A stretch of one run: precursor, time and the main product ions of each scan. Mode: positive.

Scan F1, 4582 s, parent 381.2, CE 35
m=307.7 i=42
m=308.3 i=274
m=324.9 i=20
m=337.2 i=36
m=338.8 i=32
m=340.0 i=42
m=363.3 i=1000

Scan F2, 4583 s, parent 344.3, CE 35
m=280.1 i=37
m=298.2 i=67
m=308.2 i=28
m=326.2 i=1000
m=327.2 i=48

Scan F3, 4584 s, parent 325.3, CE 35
m=109.0 i=42
m=151.0 i=29
m=169.0 i=43
m=182.9 i=27
m=185.2 i=29
m=211.0 i=25
m=212.0 i=30
m=225.1 i=27
m=247.3 i=63
m=268.1 i=309
m=269.1 i=1000
m=289.1 i=48
m=307.2 i=409
m=308.5 i=30

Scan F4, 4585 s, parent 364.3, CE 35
m=148.9 i=133
m=190.7 i=137
m=259.1 i=118
m=259.9 i=151
m=277.3 i=145
m=294.7 i=112
m=304.2 i=143
m=318.2 i=224
m=323.3 i=114
m=328.4 i=102
m=333.3 i=185
m=342.4 i=161
m=346.1 i=1000
m=347.0 i=142

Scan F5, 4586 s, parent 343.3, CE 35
m=280.2 i=43
m=295.1 i=29
m=298.2 i=47
m=308.2 i=26
m=326.2 i=1000
m=327.1 i=32

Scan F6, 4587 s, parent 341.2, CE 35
m=307.2 i=32
m=325.2 i=1000

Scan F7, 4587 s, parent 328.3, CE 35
m=110.9 i=25
m=128.9 i=31
m=156.0 i=33
m=214.1 i=51
m=250.3 i=64
m=268.1 i=22
m=271.2 i=23
m=282.2 i=58
m=292.2 i=55
m=293.1 i=28
m=297.1 i=48
m=300.3 i=38
m=310.2 i=1000
m=311.2 i=140

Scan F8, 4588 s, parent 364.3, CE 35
m=119.0 i=102
m=132.9 i=122
m=152.8 i=92
m=270.2 i=92
m=300.7 i=99
m=305.7 i=102
m=308.1 i=136
m=320.8 i=303
m=323.2 i=109
m=328.7 i=352
m=332.8 i=217
m=336.3 i=140
m=346.1 i=1000
m=347.0 i=393

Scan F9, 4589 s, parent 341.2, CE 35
m=307.2 i=42
m=325.2 i=1000

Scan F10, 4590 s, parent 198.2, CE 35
m=68.9 i=459
m=80.9 i=529
m=83.0 i=835
m=85.9 i=224
m=92.9 i=412
m=95.0 i=444
m=96.1 i=230
m=96.9 i=1000
m=100.0 i=373
m=106.9 i=527
m=110.8 i=352
m=114.0 i=271
m=121.0 i=481
m=128.0 i=292

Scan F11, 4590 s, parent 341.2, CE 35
m=120.9 i=30
m=246.3 i=20
m=248.2 i=40
m=293.1 i=53
m=306.4 i=25
m=324.3 i=1000
m=325.1 i=35

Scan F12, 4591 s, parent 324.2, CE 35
m=212.0 i=35
m=268.1 i=1000

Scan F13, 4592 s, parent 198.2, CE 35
m=68.9 i=370
m=80.9 i=433
m=83.0 i=1000
m=85.8 i=263
m=92.9 i=391
m=94.8 i=455
m=96.8 i=906
m=99.8 i=295
m=107.0 i=514
m=110.9 i=302
m=114.0 i=295
m=121.0 i=502
m=128.0 i=344
m=180.1 i=273

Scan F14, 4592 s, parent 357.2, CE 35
m=245.2 i=45
m=263.1 i=65
m=285.2 i=21
m=315.7 i=74
m=321.2 i=81
m=333.1 i=23
m=339.3 i=1000
m=347.7 i=27

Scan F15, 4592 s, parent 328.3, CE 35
m=94.8 i=30
m=129.0 i=40
m=134.1 i=40
m=200.1 i=34
m=214.2 i=42
m=228.1 i=43
m=250.2 i=74
m=282.3 i=130
m=292.2 i=66
m=293.1 i=33
m=297.1 i=30
m=310.2 i=1000
m=311.1 i=76
m=328.1 i=30

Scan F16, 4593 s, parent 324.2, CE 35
m=212.1 i=32
m=268.1 i=1000

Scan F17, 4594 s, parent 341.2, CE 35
m=135.0 i=21
m=247.2 i=27
m=248.2 i=38
m=293.0 i=21
m=300.6 i=39
m=306.2 i=35
m=324.2 i=1000

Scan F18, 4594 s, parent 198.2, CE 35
m=68.9 i=477
m=78.9 i=280
m=80.9 i=618
m=82.9 i=846
m=92.8 i=314
m=95.0 i=479
m=96.9 i=1000
m=99.9 i=278
m=107.0 i=720
m=110.9 i=556
m=114.0 i=431
m=120.9 i=615
m=128.0 i=238
m=180.1 i=239

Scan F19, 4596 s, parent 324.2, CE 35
m=212.0 i=35
m=268.1 i=1000

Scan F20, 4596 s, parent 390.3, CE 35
m=323.2 i=41
m=341.2 i=1000
m=354.8 i=39
m=355.4 i=23
m=359.0 i=199
m=372.0 i=31
m=373.0 i=57

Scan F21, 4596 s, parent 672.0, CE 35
m=365.4 i=614
m=397.1 i=288
m=419.2 i=295
m=434.4 i=292
m=457.2 i=343
m=465.4 i=920
m=512.5 i=369
m=536.9 i=555
m=567.3 i=299
m=614.3 i=462
m=628.7 i=316
m=635.6 i=431
m=653.2 i=1000
m=654.1 i=413

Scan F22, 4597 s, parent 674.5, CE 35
m=221.2 i=194
m=253.4 i=218
m=319.1 i=278
m=397.4 i=195
m=425.1 i=297
m=451.3 i=211
m=459.3 i=599
m=499.2 i=331
m=546.1 i=252
m=586.7 i=438
m=637.8 i=327
m=639.2 i=434
m=646.9 i=256
m=657.2 i=1000

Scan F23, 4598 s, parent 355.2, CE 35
m=225.1 i=22
m=241.1 i=41
m=266.9 i=29
m=282.3 i=27
m=297.1 i=36
m=308.7 i=21
m=309.4 i=49
m=313.2 i=108
m=313.9 i=449
m=319.3 i=41
m=331.6 i=84
m=337.3 i=1000

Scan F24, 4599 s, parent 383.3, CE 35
m=160.9 i=34
m=211.0 i=28
m=281.2 i=28
m=283.0 i=36
m=297.5 i=34
m=309.4 i=137
m=310.3 i=38
m=323.4 i=41
m=337.3 i=51
m=341.8 i=248
m=347.2 i=48
m=355.3 i=77
m=365.2 i=1000
m=366.1 i=51

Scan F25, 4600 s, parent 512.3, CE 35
m=199.0 i=114
m=250.2 i=121
m=257.1 i=125
m=268.0 i=131
m=328.4 i=336
m=379.3 i=152
m=424.3 i=132
m=466.2 i=189
m=476.3 i=165
m=482.1 i=193
m=494.2 i=808
m=495.0 i=1000
m=495.6 i=215
m=503.6 i=122

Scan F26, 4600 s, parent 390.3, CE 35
m=323.3 i=55
m=341.3 i=1000
m=355.2 i=56
m=359.0 i=112
m=372.3 i=84
m=373.2 i=43

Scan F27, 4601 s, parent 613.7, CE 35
m=306.4 i=408
m=307.2 i=770
m=308.2 i=298
m=327.0 i=222
m=331.0 i=242
m=349.4 i=387
m=462.1 i=262
m=508.0 i=225
m=527.3 i=287
m=533.5 i=232
m=577.0 i=391
m=591.3 i=215
m=595.2 i=1000
m=613.5 i=205

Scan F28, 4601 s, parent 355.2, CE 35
m=199.1 i=23
m=266.9 i=64
m=282.3 i=21
m=313.4 i=135
m=314.0 i=338
m=319.1 i=37
m=327.2 i=22
m=331.2 i=48
m=331.9 i=35
m=337.2 i=1000

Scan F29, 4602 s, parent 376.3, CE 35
m=249.0 i=54
m=305.4 i=312
m=308.3 i=88
m=312.0 i=70
m=315.7 i=71
m=319.3 i=72
m=320.2 i=78
m=331.1 i=132
m=333.0 i=114
m=341.2 i=705
m=345.1 i=73
m=353.1 i=121
m=358.1 i=992
m=359.2 i=1000

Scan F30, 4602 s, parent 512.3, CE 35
m=198.5 i=73
m=279.0 i=152
m=300.4 i=71
m=338.0 i=198
m=341.1 i=171
m=352.6 i=119
m=425.3 i=117
m=466.7 i=523
m=467.9 i=116
m=476.1 i=135
m=494.1 i=855
m=495.1 i=1000
m=503.5 i=108
m=511.9 i=224

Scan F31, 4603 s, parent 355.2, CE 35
m=239.2 i=24
m=267.0 i=31
m=282.4 i=21
m=309.3 i=39
m=313.8 i=494
m=319.4 i=21
m=327.2 i=22
m=331.4 i=66
m=337.2 i=1000
m=338.2 i=20

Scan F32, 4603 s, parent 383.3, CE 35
m=251.4 i=49
m=267.0 i=85
m=271.1 i=38
m=295.1 i=48
m=308.7 i=35
m=309.3 i=184
m=323.2 i=54
m=325.2 i=152
m=337.0 i=35
m=337.6 i=51
m=341.8 i=390
m=347.1 i=42
m=365.2 i=1000
m=366.2 i=46

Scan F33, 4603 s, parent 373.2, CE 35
m=196.0 i=103
m=229.2 i=101
m=261.2 i=92
m=279.2 i=261
m=284.6 i=87
m=317.0 i=122
m=324.1 i=96
m=327.2 i=180
m=329.2 i=110
m=354.1 i=86
m=355.2 i=1000
m=356.2 i=129
m=357.1 i=102
m=364.1 i=146

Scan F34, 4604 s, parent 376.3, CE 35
m=190.1 i=105
m=194.9 i=156
m=235.1 i=107
m=305.4 i=292
m=308.3 i=182
m=313.1 i=130
m=326.5 i=204
m=327.2 i=168
m=334.8 i=141
m=340.6 i=340
m=341.3 i=736
m=345.3 i=145
m=358.2 i=680
m=359.1 i=1000

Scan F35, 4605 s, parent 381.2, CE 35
m=308.3 i=238
m=321.2 i=47
m=323.2 i=35
m=324.5 i=28
m=335.0 i=24
m=345.2 i=27
m=363.2 i=1000
m=364.3 i=80
m=372.1 i=24

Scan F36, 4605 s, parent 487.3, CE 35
m=308.9 i=21
m=330.4 i=26
m=343.0 i=34
m=375.3 i=391
m=431.2 i=1000
m=438.4 i=23
m=441.3 i=25
m=442.1 i=20
m=445.7 i=40
m=468.4 i=22
m=469.3 i=53

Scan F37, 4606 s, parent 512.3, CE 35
m=291.2 i=156
m=324.9 i=102
m=335.3 i=163
m=372.2 i=80
m=384.2 i=81
m=390.6 i=96
m=423.5 i=137
m=453.2 i=95
m=466.0 i=103
m=471.3 i=104
m=481.5 i=133
m=494.0 i=438
m=495.2 i=1000
m=502.4 i=77

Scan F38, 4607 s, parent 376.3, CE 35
m=168.9 i=87
m=197.2 i=85
m=206.1 i=86
m=264.2 i=132
m=298.9 i=94
m=305.4 i=219
m=308.4 i=322
m=316.2 i=119
m=320.3 i=88
m=341.3 i=867
m=352.7 i=91
m=355.4 i=209
m=358.6 i=1000
m=359.4 i=345

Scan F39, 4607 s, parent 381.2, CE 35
m=308.3 i=342
m=335.2 i=41
m=337.1 i=40
m=340.0 i=35
m=353.3 i=37
m=363.2 i=1000
m=364.4 i=34

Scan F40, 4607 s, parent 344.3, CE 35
m=280.2 i=20
m=298.1 i=35
m=308.2 i=28
m=326.2 i=1000
m=327.1 i=38

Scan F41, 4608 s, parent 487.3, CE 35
m=251.0 i=30
m=375.3 i=619
m=406.1 i=21
m=431.1 i=1000
m=437.7 i=21
m=441.2 i=32
m=445.6 i=39
m=469.3 i=51
m=470.4 i=23

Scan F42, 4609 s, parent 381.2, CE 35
m=227.0 i=21
m=277.0 i=24
m=293.2 i=22
m=308.3 i=290
m=335.3 i=25
m=363.2 i=1000
m=364.4 i=61

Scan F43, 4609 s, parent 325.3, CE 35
m=108.9 i=30
m=123.0 i=34
m=169.1 i=29
m=171.0 i=34
m=185.1 i=24
m=212.1 i=26
m=225.1 i=48
m=247.2 i=91
m=251.0 i=26
m=267.0 i=51
m=268.2 i=211
m=269.2 i=1000
m=279.0 i=28
m=307.2 i=358

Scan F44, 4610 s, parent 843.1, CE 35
m=305.2 i=107
m=308.2 i=148
m=418.3 i=85
m=462.8 i=205
m=543.2 i=81
m=557.2 i=228
m=709.5 i=138
m=726.1 i=73
m=780.0 i=97
m=796.6 i=85
m=807.3 i=70
m=820.9 i=115
m=824.4 i=1000
m=842.8 i=85

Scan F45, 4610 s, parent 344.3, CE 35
m=280.3 i=34
m=298.2 i=37
m=308.4 i=42
m=326.2 i=1000
m=327.1 i=60

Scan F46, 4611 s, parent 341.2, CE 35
m=307.3 i=36
m=325.2 i=1000

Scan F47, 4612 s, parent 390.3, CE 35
m=341.2 i=1000
m=354.7 i=25
m=355.3 i=24
m=358.9 i=143
m=372.0 i=47
m=373.0 i=78

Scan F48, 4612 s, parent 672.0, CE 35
m=271.0 i=436
m=351.1 i=439
m=407.4 i=324
m=423.3 i=705
m=426.3 i=377
m=512.8 i=426
m=513.4 i=1000
m=598.2 i=506
m=608.3 i=346
m=626.2 i=488
m=627.7 i=344
m=643.5 i=436
m=651.2 i=531
m=653.4 i=727

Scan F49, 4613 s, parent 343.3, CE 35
m=307.2 i=40
m=325.2 i=1000

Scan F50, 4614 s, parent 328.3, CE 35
m=142.5 i=29
m=214.2 i=51
m=249.3 i=35
m=250.1 i=50
m=251.0 i=45
m=251.9 i=60
m=279.1 i=41
m=282.3 i=74
m=287.0 i=30
m=293.2 i=26
m=297.2 i=34
m=310.2 i=1000
m=311.3 i=55
m=327.9 i=28

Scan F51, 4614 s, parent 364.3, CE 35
m=120.9 i=227
m=123.0 i=213
m=131.1 i=138
m=212.1 i=132
m=276.0 i=202
m=315.5 i=117
m=318.2 i=271
m=320.2 i=157
m=323.1 i=196
m=328.5 i=430
m=333.2 i=343
m=346.3 i=1000
m=347.2 i=337
m=355.1 i=374

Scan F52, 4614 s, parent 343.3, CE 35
m=280.3 i=39
m=298.2 i=37
m=308.2 i=28
m=326.2 i=1000
m=327.1 i=46

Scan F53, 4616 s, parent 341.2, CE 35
m=307.3 i=40
m=325.2 i=1000

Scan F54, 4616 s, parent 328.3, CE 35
m=175.1 i=32
m=213.0 i=26
m=214.1 i=43
m=228.1 i=36
m=249.5 i=26
m=250.3 i=74
m=252.1 i=60
m=268.2 i=40
m=282.3 i=84
m=292.3 i=78
m=293.2 i=46
m=310.2 i=1000
m=311.2 i=94
m=328.2 i=32

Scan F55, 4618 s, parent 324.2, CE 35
m=212.1 i=35
m=268.1 i=1000

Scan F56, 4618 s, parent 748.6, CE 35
m=280.1 i=426
m=372.2 i=153
m=430.3 i=159
m=460.3 i=191
m=477.4 i=176
m=501.2 i=232
m=649.3 i=161
m=662.4 i=262
m=665.5 i=168
m=703.4 i=372
m=712.5 i=302
m=719.3 i=239
m=730.3 i=445
m=731.0 i=1000

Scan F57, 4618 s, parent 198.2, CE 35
m=68.9 i=355
m=80.8 i=360
m=82.9 i=1000
m=85.9 i=195
m=92.8 i=325
m=94.9 i=325
m=96.9 i=708
m=99.9 i=250
m=107.0 i=583
m=110.9 i=266
m=114.1 i=242
m=121.0 i=478
m=125.0 i=199
m=180.0 i=194

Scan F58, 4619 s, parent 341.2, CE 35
m=121.0 i=23
m=248.1 i=43
m=293.3 i=37
m=300.5 i=25
m=306.3 i=23
m=324.2 i=1000

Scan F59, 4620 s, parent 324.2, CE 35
m=212.0 i=28
m=268.1 i=1000

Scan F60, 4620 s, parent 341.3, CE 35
m=121.9 i=22
m=136.1 i=29
m=248.1 i=36
m=306.4 i=44
m=322.9 i=30
m=324.2 i=1000

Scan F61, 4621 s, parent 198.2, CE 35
m=68.9 i=517
m=71.9 i=254
m=80.9 i=390
m=82.9 i=881
m=92.9 i=409
m=95.0 i=413
m=96.9 i=1000
m=99.9 i=306
m=107.0 i=695
m=110.9 i=385
m=114.0 i=255
m=121.0 i=475
m=125.0 i=218
m=128.0 i=370

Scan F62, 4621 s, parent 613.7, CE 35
m=174.2 i=91
m=295.2 i=103
m=305.4 i=238
m=307.4 i=529
m=309.3 i=147
m=351.4 i=107
m=368.3 i=110
m=447.8 i=147
m=455.2 i=333
m=493.8 i=103
m=570.3 i=152
m=582.2 i=141
m=595.5 i=1000
m=596.6 i=233

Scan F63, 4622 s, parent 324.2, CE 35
m=212.0 i=41
m=268.1 i=1000

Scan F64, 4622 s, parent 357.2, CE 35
m=227.2 i=20
m=241.0 i=20
m=245.3 i=47
m=263.2 i=34
m=271.1 i=24
m=287.2 i=20
m=315.9 i=46
m=321.1 i=75
m=339.3 i=1000
m=341.1 i=21

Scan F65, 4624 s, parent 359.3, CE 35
m=218.4 i=24
m=251.3 i=150
m=265.3 i=45
m=284.1 i=24
m=313.2 i=26
m=323.4 i=47
m=341.2 i=1000
m=344.0 i=25
m=350.1 i=26

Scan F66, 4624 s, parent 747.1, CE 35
m=325.1 i=277
m=423.3 i=245
m=537.1 i=214
m=547.4 i=257
m=562.7 i=212
m=571.3 i=211
m=617.3 i=222
m=660.5 i=503
m=687.5 i=256
m=700.7 i=337
m=703.2 i=236
m=711.3 i=649
m=718.4 i=224
m=728.6 i=1000

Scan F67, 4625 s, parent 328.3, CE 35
m=143.0 i=38
m=143.9 i=38
m=156.1 i=26
m=175.1 i=26
m=213.2 i=35
m=214.2 i=41
m=228.1 i=73
m=250.2 i=69
m=251.8 i=140
m=282.3 i=71
m=283.3 i=30
m=293.1 i=35
m=310.2 i=1000
m=311.1 i=56

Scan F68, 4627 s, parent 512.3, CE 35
m=255.0 i=290
m=279.0 i=436
m=331.2 i=260
m=355.2 i=571
m=374.0 i=381
m=466.7 i=578
m=469.4 i=300
m=470.9 i=312
m=493.3 i=541
m=494.4 i=971
m=495.2 i=1000
m=502.7 i=295
m=503.6 i=418
m=512.2 i=731

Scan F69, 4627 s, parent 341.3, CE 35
m=121.1 i=22
m=135.9 i=28
m=248.2 i=56
m=300.2 i=21
m=306.1 i=33
m=324.2 i=1000

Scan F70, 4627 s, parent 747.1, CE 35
m=340.8 i=192
m=407.5 i=251
m=416.4 i=193
m=502.7 i=203
m=505.1 i=244
m=543.2 i=213
m=548.3 i=246
m=560.3 i=222
m=562.8 i=424
m=582.8 i=562
m=689.1 i=332
m=710.7 i=944
m=728.5 i=1000
m=729.3 i=592

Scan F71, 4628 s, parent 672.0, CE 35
m=223.1 i=479
m=281.3 i=558
m=346.3 i=729
m=351.3 i=505
m=375.7 i=687
m=455.0 i=956
m=513.3 i=375
m=626.2 i=949
m=629.7 i=365
m=639.8 i=585
m=649.6 i=609
m=652.9 i=727
m=653.6 i=1000
m=654.4 i=737

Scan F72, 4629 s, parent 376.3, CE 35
m=193.1 i=110
m=273.2 i=175
m=304.7 i=186
m=305.5 i=333
m=308.3 i=244
m=327.2 i=360
m=331.2 i=105
m=332.3 i=126
m=334.8 i=205
m=341.2 i=954
m=344.8 i=107
m=358.2 i=605
m=359.1 i=1000
m=364.1 i=163

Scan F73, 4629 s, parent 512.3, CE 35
m=152.9 i=369
m=297.1 i=372
m=311.2 i=421
m=325.0 i=515
m=327.2 i=745
m=357.1 i=317
m=414.0 i=592
m=461.8 i=325
m=467.3 i=443
m=470.2 i=367
m=493.8 i=725
m=494.5 i=1000
m=495.2 i=757
m=502.9 i=514

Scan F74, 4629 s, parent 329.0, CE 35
m=98.9 i=52
m=130.0 i=41
m=170.7 i=40
m=174.9 i=161
m=176.9 i=74
m=228.1 i=54
m=250.3 i=80
m=251.0 i=252
m=252.9 i=646
m=292.1 i=73
m=293.1 i=53
m=297.2 i=44
m=310.2 i=1000
m=311.2 i=282

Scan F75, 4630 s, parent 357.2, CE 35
m=245.3 i=31
m=263.1 i=30
m=269.0 i=23
m=311.2 i=30
m=315.9 i=65
m=321.2 i=28
m=325.3 i=26
m=333.7 i=28
m=339.2 i=1000
m=340.3 i=22

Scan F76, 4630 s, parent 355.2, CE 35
m=207.1 i=29
m=211.2 i=24
m=225.0 i=23
m=243.2 i=25
m=267.0 i=43
m=282.2 i=34
m=309.3 i=26
m=313.2 i=64
m=313.8 i=432
m=319.2 i=22
m=327.0 i=24
m=331.5 i=53
m=332.1 i=30
m=337.2 i=1000

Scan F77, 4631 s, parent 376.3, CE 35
m=153.8 i=75
m=181.1 i=70
m=237.3 i=124
m=304.5 i=85
m=305.4 i=197
m=326.9 i=208
m=340.5 i=223
m=341.2 i=1000
m=344.1 i=101
m=344.8 i=129
m=348.1 i=210
m=358.2 i=462
m=359.2 i=721
m=366.6 i=144

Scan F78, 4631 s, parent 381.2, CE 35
m=281.3 i=21
m=307.5 i=45
m=308.4 i=329
m=323.1 i=23
m=345.1 i=35
m=353.3 i=25
m=363.2 i=1000
m=364.3 i=45
m=372.3 i=23

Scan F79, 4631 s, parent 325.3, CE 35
m=122.9 i=26
m=143.0 i=32
m=149.1 i=29
m=185.1 i=28
m=197.2 i=32
m=212.9 i=48
m=225.1 i=46
m=247.3 i=81
m=267.2 i=37
m=268.4 i=333
m=269.2 i=1000
m=289.2 i=28
m=307.1 i=508
m=308.2 i=46

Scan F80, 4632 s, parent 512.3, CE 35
m=205.0 i=185
m=217.1 i=147
m=279.0 i=425
m=283.2 i=155
m=329.5 i=140
m=346.1 i=203
m=398.3 i=180
m=439.4 i=228
m=466.5 i=454
m=474.1 i=280
m=491.1 i=307
m=494.3 i=1000
m=495.2 i=355
m=498.2 i=152

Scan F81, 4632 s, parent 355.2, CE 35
m=189.1 i=23
m=267.0 i=40
m=309.4 i=35
m=311.3 i=21
m=312.9 i=28
m=313.8 i=431
m=314.5 i=31
m=319.3 i=34
m=331.5 i=88
m=337.3 i=1000

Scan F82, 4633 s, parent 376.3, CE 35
m=165.1 i=94
m=305.3 i=263
m=308.3 i=122
m=319.3 i=139
m=320.2 i=178
m=327.2 i=242
m=334.8 i=248
m=341.2 i=1000
m=344.7 i=91
m=345.3 i=110
m=346.2 i=80
m=358.4 i=558
m=359.3 i=720
m=367.3 i=109

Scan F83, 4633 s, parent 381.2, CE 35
m=281.1 i=21
m=307.2 i=46
m=308.3 i=333
m=321.0 i=20
m=323.2 i=28
m=335.3 i=26
m=340.0 i=29
m=363.2 i=1000
m=364.3 i=46
m=371.9 i=49

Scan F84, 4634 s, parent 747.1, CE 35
m=329.3 i=643
m=343.7 i=544
m=417.5 i=397
m=440.5 i=402
m=505.4 i=382
m=509.1 i=638
m=525.5 i=335
m=584.2 i=379
m=633.9 i=478
m=665.1 i=397
m=700.6 i=760
m=728.0 i=663
m=729.5 i=1000
m=739.1 i=335

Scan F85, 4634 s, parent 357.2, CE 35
m=209.0 i=26
m=245.2 i=40
m=263.2 i=35
m=297.2 i=31
m=315.6 i=75
m=321.2 i=47
m=339.2 i=1000

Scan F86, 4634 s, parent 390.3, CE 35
m=341.2 i=1000
m=355.2 i=49
m=359.1 i=175
m=372.4 i=46
m=373.2 i=27

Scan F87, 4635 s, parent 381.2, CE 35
m=209.0 i=22
m=308.3 i=301
m=323.2 i=51
m=345.1 i=48
m=353.4 i=34
m=363.3 i=1000
m=364.2 i=64

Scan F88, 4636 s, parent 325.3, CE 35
m=124.6 i=24
m=135.0 i=25
m=183.1 i=31
m=197.1 i=27
m=213.0 i=27
m=225.1 i=24
m=247.2 i=84
m=267.0 i=29
m=268.1 i=270
m=269.2 i=1000
m=270.2 i=23
m=289.2 i=27
m=307.2 i=430
m=308.3 i=42

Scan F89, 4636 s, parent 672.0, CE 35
m=278.9 i=321
m=364.5 i=750
m=380.7 i=377
m=443.5 i=324
m=473.3 i=516
m=509.6 i=459
m=537.5 i=252
m=567.5 i=270
m=581.6 i=270
m=611.6 i=426
m=626.0 i=447
m=648.9 i=399
m=653.3 i=1000
m=655.0 i=455

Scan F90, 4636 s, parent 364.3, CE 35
m=140.8 i=143
m=150.8 i=110
m=189.2 i=139
m=199.1 i=128
m=227.3 i=115
m=281.0 i=169
m=295.1 i=254
m=320.3 i=112
m=322.2 i=121
m=323.1 i=118
m=333.3 i=213
m=346.2 i=1000
m=347.1 i=295
m=355.4 i=486

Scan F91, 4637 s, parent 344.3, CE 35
m=280.2 i=24
m=298.1 i=40
m=308.3 i=36
m=326.2 i=1000
m=327.1 i=31

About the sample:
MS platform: LTQ-FT (Thermo Fisher Scientific)
This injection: a blank or control run
Project: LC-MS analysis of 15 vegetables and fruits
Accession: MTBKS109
